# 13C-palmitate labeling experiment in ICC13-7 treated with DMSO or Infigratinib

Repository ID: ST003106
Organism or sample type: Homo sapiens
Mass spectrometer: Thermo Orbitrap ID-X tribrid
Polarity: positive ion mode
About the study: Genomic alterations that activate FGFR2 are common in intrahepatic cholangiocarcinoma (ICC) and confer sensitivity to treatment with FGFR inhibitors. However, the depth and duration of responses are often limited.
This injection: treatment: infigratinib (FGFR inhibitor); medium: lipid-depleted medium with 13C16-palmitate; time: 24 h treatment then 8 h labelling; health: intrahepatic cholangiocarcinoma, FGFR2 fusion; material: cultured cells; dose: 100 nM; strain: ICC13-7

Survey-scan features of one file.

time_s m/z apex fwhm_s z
826 429.017 2.3e3 29 -
826 409.112 2.2e3 24 -
826 419.177 2.2e3 97 -
826 411.204 1.2e3 24 -
831 402.084 4.0e4 19 -
831 422.074 2.6e4 19 -
831 400.092 2.0e4 19 1
831 432.170 1.8e4 15 -
831 401.140 1.3e4 24 1
831 436.070 1.2e4 19 -
831 438.110 1.1e4 29 -
831 418.155 8.5e3 19 -
831 414.076 5.7e3 29 -
831 422.172 4.5e3 43 -
831 421.150 4.2e3 29 -
831 421.063 3.0e3 34 -
831 403.993 2.8e3 24 -
836 424.138 2.3e4 20 -
836 405.101 2.1e4 29 -
836 439.047 1.7e4 20 -
836 424.055 1.1e4 24 -
836 426.145 9.6e3 15 -
836 423.059 6.8e3 29 -
836 416.054 3.9e3 34 -
836 434.092 3.6e3 50 -
836 406.985 3.3e3 20 -
836 408.203 2.1e3 35 -
836 429.122 1.9e3 69 -
841 400.137 6.3e3 25 -
841 415.976 5.1e3 39 -
841 400.051 3.5e3 39 -
841 401.149 2.6e3 44 -
841 426.112 1.8e3 62 -
841 434.034 1.7e3 40 -
841 433.192 1.6e3 45 -
841 405.161 1.6e3 40 -
846 413.165 1.6e5 44 -
846 400.639 2.7e4 20 -
846 401.643 1.6e4 20 2
846 432.013 6.9e3 40 -
846 409.988 6.6e3 45 -
846 418.205 3.4e3 20 -
846 402.015 3.3e3 40 -
846 437.717 3.1e3 30 3
846 412.084 2.8e3 26 -
846 419.214 1.7e3 25 -
846 415.970 1.6e3 26 -
846 421.982 1.4e3 25 -
851 409.102 4.0e3 15 -
851 421.057 2.8e3 68 -
851 387.168 2.4e3 35 -
851 432.949 2.0e3 26 -
851 439.211 1.1e3 45 -
851 383.129 5.5e2 35 -
856 405.101 2.9e4 55 -
856 351.147 3.7e3 70 -
856 376.147 2.1e3 65 -
856 408.173 1.1e3 26 -
861 408.053 4.8e3 35 -
861 420.226 2.0e3 30 -
861 433.156 1.3e3 25 -
861 383.173 9.7e2 70 -
866 427.161 1.1e5 55 1
866 425.195 1.9e3 50 -
866 426.884 1.4e3 30 -
866 432.254 1.2e3 35 -
871 405.010 2.2e6 15 1
871 422.036 2.8e5 19 1
871 426.991 4.7e4 19 -
871 413.184 1.5e4 79 1
871 406.007 1.2e4 19 -
871 420.173 1.1e4 19 -
871 406.019 1.0e4 19 -
871 431.006 7.7e3 19 -
871 409.186 6.8e3 19 -
871 428.285 2.3e3 19 -
871 307.033 2.2e3 19 -
871 438.118 2.0e3 30 -
871 274.972 1.7e3 19 -
871 402.185 1.5e3 40 -
871 422.869 1.1e3 30 -
871 412.306 1.1e3 40 -
871 292.982 9.9e2 19 -
876 405.162 4.3e4 20 1
876 400.076 3.3e3 24 -
876 417.012 2.7e3 40 -
876 424.202 2.6e3 64 -
876 435.950 2.5e3 40 -
886 404.095 6.0e3 15 -
